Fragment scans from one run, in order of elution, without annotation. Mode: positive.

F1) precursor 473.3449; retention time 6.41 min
{"masses": [473.3444, 471.2599, 300.2697, 330.9367, 165.0953, 276.0582, 93.0683, 161.1348, 130.9625, 299.2407, 227.0765, 300.9810, 330.6930, 345.0052, 450.0539, 471.3257, 84.0441, 254.2070, 446.1687, 279.1063, 285.0655, 395.2173, 190.1248, 426.2522, 211.0923, 281.3065, 426.3087, 164.0956, 208.9545, 313.1976, 366.1972, 451.0936, 346.2379, 470.1919],
 "heights": [100, 18, 11, 9, 8, 8, 8, 7, 7, 7, 6, 6, 6, 6, 6, 6, 6, 6, 6, 5, 5, 5, 5, 5, 5, 5, 4, 4, 4, 4, 4, 4, 4, 4]}

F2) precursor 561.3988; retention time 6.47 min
{"masses": [561.3956, 200.0297, 313.3482, 339.9304, 351.8752, 486.3810, 99.9895, 318.1779, 493.5696, 518.2451, 520.4337, 559.3795, 264.2772, 430.8164, 491.2479, 257.2263, 342.9822, 552.1519, 373.2768, 457.0930, 529.2847, 537.8909, 391.2820, 429.3140, 551.4945, 215.0338, 156.9461, 164.9243, 443.3491, 527.6890, 116.9930, 180.9590, 258.9302, 322.2645, 353.3062, 477.2433],
 "heights": [100, 6, 6, 6, 6, 6, 5, 5, 5, 5, 5, 5, 5, 5, 5, 5, 5, 5, 5, 5, 5, 5, 4, 4, 4, 4, 4, 4, 4, 4, 4, 4, 4, 4, 4, 4]}

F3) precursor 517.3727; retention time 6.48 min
{"masses": [517.3729, 459.2457, 184.0739, 460.2609, 266.2422, 162.1182, 498.0135, 204.9199, 169.0522, 251.0322, 508.3546, 418.7380, 452.0192, 514.3335, 515.3053, 135.0100, 515.6644, 201.0132, 325.1796, 387.8353, 471.2676, 200.9744, 125.0017, 177.1088, 313.2696, 469.0244, 469.3695, 492.5039, 170.9828, 219.0811, 473.9847, 476.2263, 509.0411, 515.8620, 107.0837, 336.0429],
 "heights": [100, 15, 8, 5, 5, 5, 4, 4, 4, 4, 4, 4, 4, 4, 4, 4, 3, 3, 3, 3, 3, 3, 3, 3, 3, 3, 3, 3, 3, 3, 3, 3, 3, 3, 2, 2]}

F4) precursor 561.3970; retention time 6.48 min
{"masses": [561.3945, 258.8701, 502.3367, 378.1374, 447.7942, 559.5734, 315.2760, 184.0721, 259.1034, 423.3318, 171.1198, 110.1019, 136.0101, 431.2627, 339.2079, 257.9409, 456.9531, 393.2001, 193.0239, 443.2497, 555.0154, 297.1407, 518.0069, 559.5120, 104.1093, 498.7460, 293.9719, 367.9438, 500.2959, 136.9328, 228.9789, 346.9850, 453.1853, 256.8920, 353.1971, 368.6691],
 "heights": [100, 9, 7, 7, 7, 7, 6, 6, 6, 6, 5, 5, 5, 5, 5, 5, 5, 5, 4, 4, 4, 4, 4, 4, 4, 4, 4, 4, 4, 4, 4, 4, 4, 3, 3, 3]}

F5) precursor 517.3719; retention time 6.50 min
{"masses": [517.3712, 459.2456, 184.0714, 515.3075, 460.2424, 362.0537, 404.0167, 145.1063, 98.1097, 211.0635, 474.9891, 239.9943, 373.2267, 147.0747, 485.0500, 499.2904, 514.3538, 104.0893, 141.0683, 498.1492, 515.4301, 127.0903, 309.0916, 505.4226, 179.1143, 349.2804, 514.2634, 401.2999, 426.1846, 456.1004, 476.3409, 497.3949, 455.1561, 158.9876, 189.1616, 258.1096],
 "heights": [100, 31, 16, 14, 10, 10, 9, 9, 9, 8, 8, 7, 7, 7, 7, 7, 7, 7, 7, 7, 7, 7, 7, 7, 6, 6, 6, 6, 6, 6, 6, 6, 6, 5, 5, 5]}

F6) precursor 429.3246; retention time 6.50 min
{"masses": [429.3192, 427.3633, 85.0283, 426.3564, 86.0323, 81.0710, 377.1436, 427.7829, 209.0648],
 "heights": [100, 66, 26, 15, 5, 3, 3, 3, 3]}

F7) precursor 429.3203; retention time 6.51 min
{"masses": [429.3205, 427.3620, 85.0297, 426.3579, 427.2946, 355.2168, 165.0931, 297.1996, 368.2920, 327.0640],
 "heights": [100, 86, 40, 34, 7, 6, 5, 4, 4, 3]}

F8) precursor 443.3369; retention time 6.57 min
{"masses": [443.3321, 289.3282, 146.1153, 168.0432, 291.9419, 323.2787, 197.0778, 220.9281, 230.1623, 409.1561, 361.3226, 244.1499, 340.2272, 246.9775, 425.3063, 277.0906, 317.0880, 120.0697, 325.0446, 258.9480, 305.1604, 312.1498, 260.9108, 433.0851, 140.0661],
 "heights": [100, 11, 8, 8, 8, 8, 7, 7, 7, 7, 7, 6, 6, 6, 6, 6, 6, 6, 6, 5, 5, 5, 5, 5, 4]}

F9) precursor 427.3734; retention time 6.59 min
{"masses": [85.0296, 144.1022, 165.0927, 283.1901, 135.1155, 265.2482, 367.2775],
 "heights": [100, 14, 5, 5, 4, 4, 4]}

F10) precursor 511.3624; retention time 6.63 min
{"masses": [184.0756, 104.1101, 125.0000, 142.0287, 511.3595, 337.2812, 155.0113, 509.3075, 175.1445, 338.2779, 185.0754, 194.9449, 473.2737, 509.1563, 95.0946, 279.1946, 317.1386, 362.1412, 445.2654, 148.0868, 212.9666, 412.1242, 464.1543, 483.3127, 494.3237, 178.9344, 454.2521, 77.0619, 277.1022, 480.6990, 93.0718, 376.9248, 98.9851, 154.9546, 340.2669, 477.2594],
 "heights": [100, 44, 23, 21, 12, 12, 11, 10, 9, 9, 8, 8, 8, 7, 7, 6, 6, 6, 6, 6, 6, 6, 6, 6, 6, 6, 5, 5, 5, 5, 5, 5, 5, 5, 5, 5]}

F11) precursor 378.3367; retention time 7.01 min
{"masses": [378.3389, 329.2067, 311.1955, 90.9659, 376.1377, 149.0580, 330.2009, 376.0955, 155.0110, 161.1337, 273.1816, 321.2473, 231.1283, 195.1232, 244.9690, 341.2497, 363.0511],
 "heights": [100, 19, 15, 8, 7, 7, 6, 6, 6, 6, 5, 5, 5, 4, 4, 4, 4]}

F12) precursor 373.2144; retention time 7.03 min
{"masses": [373.2155, 350.7634, 350.2645, 371.2731, 249.0827, 85.0316, 287.8203, 147.0802, 123.0831, 175.0077, 311.1987, 109.1020, 196.9601, 356.2611, 187.1356, 352.2570, 355.2172, 120.0788, 181.0915, 371.1875, 145.1103, 157.0977, 224.8871, 343.2111, 366.6719],
 "heights": [100, 15, 10, 8, 7, 6, 6, 6, 6, 6, 6, 5, 5, 5, 4, 4, 4, 4, 4, 4, 4, 4, 4, 3, 3]}

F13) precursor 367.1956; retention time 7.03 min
{"masses": [367.2009, 145.1144, 210.1404, 265.0706, 116.0618, 169.1098, 365.2025, 365.1385, 227.2450, 333.2890, 171.1148, 85.0272, 263.0807, 265.2590, 122.0267, 156.0921, 219.0660, 309.1281, 349.2327, 163.1495, 212.0742, 323.1523, 310.2773, 253.1602, 350.1903, 189.1625, 360.2538, 147.1191, 167.0756, 193.0725],
 "heights": [100, 17, 17, 15, 13, 13, 12, 12, 10, 10, 9, 9, 9, 8, 8, 8, 8, 7, 7, 7, 7, 7, 7, 6, 6, 6, 6, 6, 6, 6]}

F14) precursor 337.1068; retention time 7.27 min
{"masses": [337.1081, 141.1590, 313.2448, 335.2401, 162.1118, 301.1801, 180.8815, 311.1891, 321.2417, 309.1196],
 "heights": [100, 10, 8, 7, 7, 7, 7, 7, 6, 5]}

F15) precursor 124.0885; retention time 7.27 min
{"masses": [124.0885, 107.0575],
 "heights": [100, 5]}

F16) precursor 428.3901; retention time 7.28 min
{"masses": [426.3554, 85.0289, 426.3084, 311.2957, 235.2308, 291.1780, 208.9023, 266.1841, 260.0956, 418.2839, 86.0345, 144.1047, 373.2944, 125.1346, 339.2207, 249.1534, 324.3240, 96.0888, 150.0948, 135.1190, 171.0156, 267.2702, 299.1336, 208.2115, 323.3190, 345.7426, 367.2762, 120.0847, 267.9199, 283.9197, 321.1418, 325.3364, 369.2387, 128.9513, 348.1853],
 "heights": [100, 40, 15, 12, 12, 12, 10, 10, 10, 10, 9, 9, 9, 9, 9, 8, 8, 7, 7, 7, 7, 6, 6, 6, 6, 6, 6, 5, 5, 5, 5, 5, 5, 5, 5]}

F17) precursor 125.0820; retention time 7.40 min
{"masses": [84.0442, 108.0379, 83.0630],
 "heights": [100, 97, 63]}

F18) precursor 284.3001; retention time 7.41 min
{"masses": [256.1216, 171.1306, 161.0735, 233.2392, 256.0128, 155.1428, 85.1002, 238.8786],
 "heights": [100, 85, 82, 79, 73, 61, 58, 55]}

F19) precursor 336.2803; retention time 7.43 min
{"masses": [317.3087, 196.1428, 187.1422, 198.8629, 232.8912, 81.0739, 171.9633, 96.0907, 229.8902, 301.1267, 195.0736, 183.0125, 201.1585, 321.3134, 317.2783],
 "heights": [100, 77, 67, 67, 65, 58, 58, 56, 53, 51, 49, 46, 44, 44, 40]}

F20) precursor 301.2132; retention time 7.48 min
{"masses": [301.2135, 258.2569, 276.2652, 259.2531, 240.2354, 79.0544, 299.2289, 88.0491, 86.1027, 299.2776, 109.1001, 222.2337, 241.2422, 232.0922, 252.9230, 257.2527, 210.9717, 239.2606, 120.0925, 179.0691, 298.2232, 154.1767, 95.0816, 239.2255, 284.1875, 299.1235, 261.9996],
 "heights": [100, 20, 5, 4, 4, 4, 2, 2, 2, 2, 2, 2, 2, 2, 2, 2, 2, 1, 1, 1, 1, 1, 1, 1, 1, 1, 1]}

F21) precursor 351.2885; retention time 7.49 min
{"masses": [351.2903, 131.0905, 207.0666, 331.3178, 349.1685, 331.2681, 347.2073, 295.2366, 330.1844, 163.0003, 179.0241, 327.1688, 335.9580, 349.2023, 235.1016, 117.0748, 125.0710, 305.1037, 314.1993, 349.2632, 137.0593, 332.2159, 216.9234],
 "heights": [100, 4, 2, 2, 2, 2, 2, 2, 1, 1, 1, 1, 1, 1, 1, 1, 1, 1, 1, 1, 1, 1, 1]}

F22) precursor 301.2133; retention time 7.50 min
{"masses": [301.2140, 258.2545, 257.2433, 276.2658, 170.0283, 207.1664, 240.2428, 285.1822, 261.0760, 299.3003, 109.1053, 258.2274, 275.2547, 154.1318, 171.1230, 82.9454, 283.1092, 284.2949, 298.2845, 84.0935, 282.2896],
 "heights": [100, 11, 11, 9, 6, 5, 5, 5, 5, 5, 4, 4, 4, 4, 4, 3, 3, 3, 3, 3, 3]}

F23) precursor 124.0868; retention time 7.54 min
{"masses": [124.0884, 116.9684],
 "heights": [100, 7]}

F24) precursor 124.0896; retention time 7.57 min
{"masses": [124.0894, 115.9654, 88.0089, 116.9726],
 "heights": [100, 8, 7, 7]}

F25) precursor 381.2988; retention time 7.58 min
{"masses": [381.2997, 357.1949, 190.9995, 189.0140, 216.0694, 359.1920, 157.0007, 336.1658, 256.1001, 379.3314, 340.1734, 153.1310, 174.9897, 198.9994, 322.2293, 153.0197, 181.0852, 207.1103, 211.0400, 305.2903, 169.1389, 235.2376, 182.0572, 297.1477, 123.0463, 134.9961, 337.1676, 339.1812, 361.9944, 183.0347, 95.0886, 167.1339, 342.1785, 155.0039, 379.1423, 240.1151],
 "heights": [100, 31, 12, 11, 11, 10, 10, 10, 7, 7, 7, 6, 6, 6, 6, 6, 6, 6, 6, 6, 6, 6, 6, 6, 5, 5, 5, 5, 5, 5, 5, 5, 5, 5, 5, 4]}

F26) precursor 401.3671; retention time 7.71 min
{"masses": [109.1025, 127.1134, 85.0309, 239.2387, 365.3449, 85.1038, 110.1080, 341.2641, 389.7517, 138.1382, 184.8910],
 "heights": [100, 21, 19, 8, 8, 6, 5, 5, 5, 4, 4]}

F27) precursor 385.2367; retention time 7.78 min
{"masses": [385.2372, 338.3479, 383.2701, 117.0532, 97.1009, 320.9522, 304.2995, 121.1004, 303.6804, 183.1735, 100.0743, 293.2906, 184.0779, 265.2031, 293.2520, 342.2045, 383.3351, 383.1732, 260.1124, 115.0754, 320.8642],
 "heights": [100, 15, 7, 7, 6, 6, 6, 5, 5, 5, 5, 5, 5, 5, 5, 5, 5, 4, 4, 4, 4]}

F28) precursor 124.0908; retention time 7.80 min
{"masses": [124.0875, 83.0588, 115.9656, 116.9729],
 "heights": [100, 6, 5, 4]}

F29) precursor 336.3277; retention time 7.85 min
{"masses": [81.0702, 207.1781, 182.1538, 278.8722, 157.1022, 312.9076, 320.2955, 249.9100, 313.1953],
 "heights": [100, 75, 69, 62, 59, 56, 56, 53, 50]}

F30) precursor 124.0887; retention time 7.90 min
{"masses": [124.0887, 116.9738, 115.9673, 83.0618],
 "heights": [100, 6, 3, 2]}

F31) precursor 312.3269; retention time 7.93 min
{"masses": [312.3293, 88.0774, 310.3063, 157.0639, 105.8923, 152.0543, 105.0320, 86.0314, 169.8907, 175.0331, 204.9064, 252.8768, 149.1033, 177.1584, 310.2057, 308.8946, 184.8894, 259.1731, 310.1386],
 "heights": [100, 10, 6, 5, 5, 5, 4, 4, 4, 4, 4, 3, 3, 3, 2, 2, 2, 2, 2]}

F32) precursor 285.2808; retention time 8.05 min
{"masses": [285.2822, 97.0635, 135.1179, 89.0628, 151.1540, 181.1629, 267.2706, 111.0846, 85.1008, 121.1014, 201.1884, 167.1416, 81.0703, 101.0622, 103.0743, 138.0645, 87.0446, 139.1091, 138.8503, 97.1054, 107.0892, 279.9037, 189.1492, 243.1315, 99.1079],
 "heights": [100, 17, 15, 14, 11, 11, 11, 10, 10, 10, 9, 9, 8, 8, 8, 8, 7, 7, 7, 6, 6, 6, 5, 5, 5]}

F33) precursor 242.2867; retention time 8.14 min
{"masses": [242.2860, 145.1031, 223.0407, 140.0737, 81.0708],
 "heights": [100, 12, 10, 7, 7]}

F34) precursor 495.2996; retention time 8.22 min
{"masses": [495.3025, 184.0723, 158.8691, 284.0282, 351.2016, 444.1561, 148.1024, 158.9629, 184.8935, 174.9491, 428.2378, 185.0843, 322.3578, 224.9856, 359.1869, 124.9966, 196.8644, 226.9411, 379.1827, 281.8448, 301.9799, 439.0183, 456.2727, 284.7961, 493.2831],
 "heights": [100, 9, 8, 7, 6, 6, 6, 5, 5, 5, 5, 5, 5, 4, 4, 4, 4, 4, 4, 4, 4, 3, 3, 3, 3]}

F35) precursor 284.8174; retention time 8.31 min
{"masses": [251.9084, 261.8965, 266.2634, 228.9033, 84.0841, 226.0591, 245.8515, 283.2612, 262.8898, 90.9727, 271.8658, 210.2278, 192.8743, 233.8880, 218.9228],
 "heights": [100, 96, 96, 82, 67, 67, 67, 64, 60, 58, 53, 49, 42, 38, 36]}

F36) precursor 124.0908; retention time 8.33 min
{"masses": [124.0888, 115.9667],
 "heights": [100, 2]}

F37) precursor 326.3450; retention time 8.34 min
{"masses": [326.3430, 279.9111, 284.2883, 90.9763, 263.9044, 158.9677, 294.6792, 85.0588, 238.9112, 261.8630, 324.3456, 95.0860, 284.9205, 212.8800, 266.2791, 162.9159, 159.9706, 225.9210, 309.2106, 185.8875, 186.1853, 230.8725, 263.2390, 285.2857, 286.9515, 184.8905, 243.8893, 254.1275, 311.7314, 324.2767, 222.8756, 261.8903, 271.9128, 324.3124],
 "heights": [100, 12, 9, 9, 8, 7, 7, 7, 7, 7, 7, 6, 6, 6, 6, 5, 5, 5, 5, 5, 5, 5, 4, 4, 4, 4, 4, 4, 4, 4, 4, 4, 4, 4]}

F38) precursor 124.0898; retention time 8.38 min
{"masses": [124.0900, 116.9764],
 "heights": [100, 7]}

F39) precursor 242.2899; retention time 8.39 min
{"masses": [242.2868, 184.8932, 184.9776, 183.1441, 96.0199, 216.1218],
 "heights": [100, 21, 6, 5, 5, 5]}

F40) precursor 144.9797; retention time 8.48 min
{"masses": [121.9674, 131.9632, 144.9825, 122.9706, 123.9684, 101.0755],
 "heights": [100, 20, 20, 9, 8, 5]}

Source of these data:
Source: Homo sapiens
Instrument: impact
Study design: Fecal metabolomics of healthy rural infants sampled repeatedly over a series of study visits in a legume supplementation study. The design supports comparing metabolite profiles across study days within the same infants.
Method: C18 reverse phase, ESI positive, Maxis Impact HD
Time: day 2
Clinical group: healthy
Extract: ethanol-water (9:1)
Material: feces
Data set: Malawi Legume Study
